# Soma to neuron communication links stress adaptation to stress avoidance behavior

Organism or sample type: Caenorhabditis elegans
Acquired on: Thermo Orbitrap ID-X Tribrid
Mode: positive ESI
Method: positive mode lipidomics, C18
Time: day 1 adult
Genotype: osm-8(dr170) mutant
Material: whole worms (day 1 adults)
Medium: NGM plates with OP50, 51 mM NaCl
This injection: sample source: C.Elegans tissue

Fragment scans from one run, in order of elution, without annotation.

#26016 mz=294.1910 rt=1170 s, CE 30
    228.097 [999]
    161.637 [799]
    138.202 [713]
    132.845 [694]
    92.552 [775]
    87.901 [852]
    83.480 [682]
    79.252 [799]

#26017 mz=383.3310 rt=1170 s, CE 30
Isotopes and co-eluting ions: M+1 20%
    383.330 [999]
    377.427 [169]
    88.112 [159]
    65.884 [129]
    59.061 [140]
    56.042 [138]

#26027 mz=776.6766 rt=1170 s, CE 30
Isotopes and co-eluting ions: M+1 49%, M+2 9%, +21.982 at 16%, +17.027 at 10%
    569.287 [567]
    346.237 [519]
    204.916 [554]
    184.074 [999]
    123.043 [575]
    89.060 [645]

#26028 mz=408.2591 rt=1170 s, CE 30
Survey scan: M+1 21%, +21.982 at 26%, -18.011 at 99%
    97.065 [872]
    89.059 [933]
    88.112 [999]
    67.898 [805]

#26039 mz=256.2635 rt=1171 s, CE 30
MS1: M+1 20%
    256.264 [999]
    160.013 [110]
    125.977 [114]
    119.105 [93]

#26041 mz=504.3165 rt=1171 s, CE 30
    358.739 [247]
    179.513 [289]
    102.127 [596]
    99.467 [253]
    88.112 [999]

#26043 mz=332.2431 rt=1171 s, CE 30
    240.282 [419]
    146.082 [532]
    103.056 [422]
    89.063 [451]
    88.112 [999]

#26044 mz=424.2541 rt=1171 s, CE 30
    338.124 [518]
    198.146 [568]
    198.003 [541]
    133.086 [922]
    89.060 [999]

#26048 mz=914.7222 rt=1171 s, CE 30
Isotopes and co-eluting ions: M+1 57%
    184.074 [999]
    118.122 [831]

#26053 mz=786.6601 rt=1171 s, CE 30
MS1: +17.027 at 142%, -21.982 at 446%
    697.374 [410]
    453.849 [472]
    356.322 [407]
    184.073 [798]
    121.101 [418]
    88.112 [999]

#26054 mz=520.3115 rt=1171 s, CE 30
    227.884 [263]
    204.045 [250]
    102.128 [458]
    88.112 [999]

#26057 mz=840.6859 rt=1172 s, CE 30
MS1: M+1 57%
    197.082 [999]
    184.074 [793]

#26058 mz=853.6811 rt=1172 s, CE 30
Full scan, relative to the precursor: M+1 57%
    221.871 [754]
    184.073 [999]
    117.346 [663]
    101.506 [806]

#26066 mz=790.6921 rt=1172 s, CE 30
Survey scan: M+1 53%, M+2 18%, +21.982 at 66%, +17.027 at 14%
    414.054 [417]
    184.073 [999]
    144.170 [401]
    133.087 [466]
    89.059 [729]

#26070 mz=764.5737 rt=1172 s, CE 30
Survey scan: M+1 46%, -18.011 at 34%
    592.988 [36]
    520.444 [70]
    397.434 [37]
    266.262 [40]
    262.778 [34]
    121.022 [36]
    102.128 [999]

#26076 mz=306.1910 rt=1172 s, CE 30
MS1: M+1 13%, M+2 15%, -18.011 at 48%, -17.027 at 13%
    228.312 [828]
    197.636 [765]
    101.060 [794]
    82.759 [999]
    79.578 [830]
    68.545 [836]
    66.577 [712]
    65.944 [705]
    58.559 [762]

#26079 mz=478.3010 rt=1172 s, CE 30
    88.112 [999]

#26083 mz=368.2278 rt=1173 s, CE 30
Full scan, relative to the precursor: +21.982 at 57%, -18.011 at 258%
    359.149 [923]
    353.536 [999]
    331.608 [927]
    311.921 [833]
    309.647 [913]
    253.842 [939]
    105.670 [846]
    57.406 [739]
    51.865 [879]

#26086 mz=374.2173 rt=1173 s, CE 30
    121.789 [227]
    102.128 [293]
    88.112 [999]
    82.441 [232]
    74.096 [336]
    72.529 [205]
    65.666 [206]
    64.818 [218]
    64.219 [211]
    53.727 [242]
    53.268 [220]

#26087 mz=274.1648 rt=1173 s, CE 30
    203.734 [810]
    128.654 [790]
    69.216 [799]
    67.825 [808]
    61.133 [999]
    57.172 [893]

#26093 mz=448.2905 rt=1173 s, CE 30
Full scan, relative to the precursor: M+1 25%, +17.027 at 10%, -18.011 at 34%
    435.860 [103]
    201.879 [106]
    105.199 [97]
    88.112 [999]
    73.548 [100]
    73.307 [120]
    59.609 [113]

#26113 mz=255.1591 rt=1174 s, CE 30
    226.760 [967]
    147.017 [999]
    144.468 [937]
    91.641 [908]
    68.373 [997]
    57.508 [930]
    50.935 [786]

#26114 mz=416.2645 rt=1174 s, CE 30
    119.086 [371]
    102.127 [237]
    88.112 [999]
    74.096 [244]

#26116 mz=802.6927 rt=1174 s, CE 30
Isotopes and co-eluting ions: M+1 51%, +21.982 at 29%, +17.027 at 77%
    290.841 [540]
    184.074 [999]
    174.680 [506]

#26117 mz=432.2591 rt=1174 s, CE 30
    263.933 [147]
    102.128 [168]
    88.112 [999]
    59.060 [140]

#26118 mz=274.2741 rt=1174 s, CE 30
    274.274 [999]
    253.302 [151]
    183.558 [139]
    84.635 [140]

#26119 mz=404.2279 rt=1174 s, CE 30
    318.373 [163]
    253.636 [157]
    150.609 [152]
    139.205 [155]
    102.128 [227]
    88.112 [999]
    85.244 [144]
    81.520 [151]
    55.461 [154]
    54.276 [163]
    52.881 [170]
    51.725 [147]

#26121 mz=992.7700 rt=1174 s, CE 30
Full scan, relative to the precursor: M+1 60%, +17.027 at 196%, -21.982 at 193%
    585.242 [928]
    362.631 [928]
    221.006 [999]
    119.928 [818]
    108.711 [811]

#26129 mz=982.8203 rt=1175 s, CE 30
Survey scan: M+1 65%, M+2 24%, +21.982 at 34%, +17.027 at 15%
    603.574 [62]
    575.503 [146]
    310.311 [66]
    283.284 [62]
    282.279 [999]

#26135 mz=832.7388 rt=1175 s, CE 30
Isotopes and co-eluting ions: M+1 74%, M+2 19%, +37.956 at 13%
    678.320 [304]
    505.944 [360]
    320.760 [247]
    184.074 [441]
    102.128 [999]
    88.112 [258]

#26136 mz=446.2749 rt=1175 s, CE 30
    270.067 [157]
    102.128 [336]
    98.147 [126]
    88.112 [999]
    62.717 [148]
    53.197 [146]

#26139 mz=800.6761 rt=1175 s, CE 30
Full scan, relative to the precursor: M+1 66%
    739.523 [467]
    543.439 [999]
    533.461 [888]
    518.795 [337]
    505.429 [808]
    272.716 [354]
    184.074 [508]
    155.830 [341]
    135.116 [496]
    121.101 [763]
    102.128 [313]
    95.086 [476]
    93.070 [705]

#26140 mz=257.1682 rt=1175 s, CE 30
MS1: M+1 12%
    257.167 [999]
    230.197 [121]
    171.128 [142]

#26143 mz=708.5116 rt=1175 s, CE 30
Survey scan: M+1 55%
    663.455 [321]
    607.395 [582]
    551.330 [999]
    495.265 [958]
    241.286 [180]
    108.933 [185]
    91.024 [187]

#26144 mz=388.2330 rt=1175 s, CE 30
    251.884 [115]
    102.127 [132]
    88.112 [999]
    62.898 [100]

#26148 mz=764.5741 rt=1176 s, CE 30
    193.114 [73]
    103.131 [109]
    102.128 [999]
    95.172 [60]

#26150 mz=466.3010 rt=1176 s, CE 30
    88.112 [999]
    82.489 [687]
    77.247 [677]

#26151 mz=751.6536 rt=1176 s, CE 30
    674.750 [57]
    384.048 [57]
    89.115 [143]
    88.112 [999]

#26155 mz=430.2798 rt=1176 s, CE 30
    102.127 [170]
    88.112 [999]
    83.882 [158]
    59.060 [296]

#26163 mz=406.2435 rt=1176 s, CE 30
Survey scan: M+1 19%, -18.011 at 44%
    107.272 [243]
    102.128 [399]
    88.112 [999]
    62.622 [231]
    50.127 [241]

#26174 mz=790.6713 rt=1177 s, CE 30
    712.283 [592]
    528.718 [516]
    364.091 [521]
    360.820 [534]
    184.073 [757]
    133.086 [694]
    89.060 [999]

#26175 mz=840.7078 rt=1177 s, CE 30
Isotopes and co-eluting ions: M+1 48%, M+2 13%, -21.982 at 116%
    463.308 [879]
    184.074 [964]
    183.086 [999]
    143.059 [739]
    106.027 [854]

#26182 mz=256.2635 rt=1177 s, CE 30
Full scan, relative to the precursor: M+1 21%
    256.263 [999]
    194.010 [125]
    74.050 [109]

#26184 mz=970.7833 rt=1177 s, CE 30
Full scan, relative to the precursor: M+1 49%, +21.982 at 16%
    577.516 [189]
    563.502 [519]
    457.672 [92]
    284.287 [113]
    283.283 [843]
    282.279 [999]

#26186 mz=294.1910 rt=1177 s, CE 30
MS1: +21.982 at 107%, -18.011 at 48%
    221.117 [998]
    109.841 [848]
    109.101 [994]
    108.808 [852]
    108.111 [999]
    57.570 [881]

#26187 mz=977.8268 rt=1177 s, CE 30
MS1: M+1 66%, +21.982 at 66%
    699.674 [267]
    697.501 [384]
    642.443 [314]
    570.548 [999]
    402.238 [369]
    310.311 [321]

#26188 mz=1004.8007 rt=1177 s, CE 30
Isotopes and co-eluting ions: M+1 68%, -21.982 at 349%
    756.657 [629]
    699.703 [678]
    402.243 [852]
    353.136 [579]
    282.276 [764]
    268.997 [688]
    120.966 [999]

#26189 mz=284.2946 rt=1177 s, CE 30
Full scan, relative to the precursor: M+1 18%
    284.296 [999]
    147.382 [189]
    103.202 [207]
    87.696 [173]
    54.631 [197]
    54.184 [175]

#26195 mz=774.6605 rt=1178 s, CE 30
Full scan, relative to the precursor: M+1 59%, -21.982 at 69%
    575.599 [706]
    533.460 [925]
    517.426 [893]
    184.073 [999]
    164.106 [609]

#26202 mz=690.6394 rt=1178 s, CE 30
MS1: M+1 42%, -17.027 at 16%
    550.160 [624]
    279.950 [666]
    279.231 [593]
    244.087 [595]
    243.211 [697]
    184.074 [781]
    119.084 [710]
    97.101 [762]
    95.085 [999]
    83.086 [998]

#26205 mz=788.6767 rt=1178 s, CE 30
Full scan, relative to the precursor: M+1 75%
    640.525 [812]
    337.923 [738]
    202.255 [751]
    184.074 [999]

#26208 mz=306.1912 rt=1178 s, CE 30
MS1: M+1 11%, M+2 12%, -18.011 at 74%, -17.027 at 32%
    117.055 [961]
    111.261 [876]
    99.389 [930]
    56.508 [999]

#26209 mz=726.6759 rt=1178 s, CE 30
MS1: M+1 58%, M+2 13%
    285.220 [551]
    188.098 [494]
    123.117 [494]
    121.102 [470]
    117.069 [452]
    109.101 [469]
    95.085 [999]

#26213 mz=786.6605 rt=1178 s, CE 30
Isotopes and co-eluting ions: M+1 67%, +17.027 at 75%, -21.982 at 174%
    614.463 [644]
    529.430 [706]
    246.979 [571]
    184.074 [999]
    151.111 [663]

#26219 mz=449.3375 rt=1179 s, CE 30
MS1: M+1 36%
    118.141 [171]
    89.116 [198]
    88.112 [451]
    59.060 [999]

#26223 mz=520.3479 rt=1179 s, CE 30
    265.056 [390]
    140.702 [360]
    102.128 [441]
    88.112 [999]

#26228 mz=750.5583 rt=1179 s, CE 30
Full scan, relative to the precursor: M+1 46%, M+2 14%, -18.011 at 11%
    507.438 [107]
    88.112 [999]

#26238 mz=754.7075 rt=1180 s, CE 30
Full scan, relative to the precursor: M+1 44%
    523.509 [711]
    120.147 [789]
    99.748 [723]
    88.112 [999]

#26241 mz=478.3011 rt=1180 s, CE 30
    88.112 [999]

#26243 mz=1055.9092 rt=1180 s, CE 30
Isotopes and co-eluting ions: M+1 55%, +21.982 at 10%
    570.117 [937]
    358.179 [962]
    150.339 [999]
    110.319 [974]

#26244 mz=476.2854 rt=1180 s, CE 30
    232.928 [323]
    102.127 [583]
    88.112 [999]
    59.060 [560]

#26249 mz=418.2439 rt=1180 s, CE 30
    120.025 [195]
    102.128 [289]
    88.112 [999]
    74.096 [283]

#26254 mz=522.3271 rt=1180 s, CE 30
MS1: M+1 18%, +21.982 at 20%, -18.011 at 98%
    419.133 [297]
    344.081 [321]
    102.128 [391]
    88.112 [999]
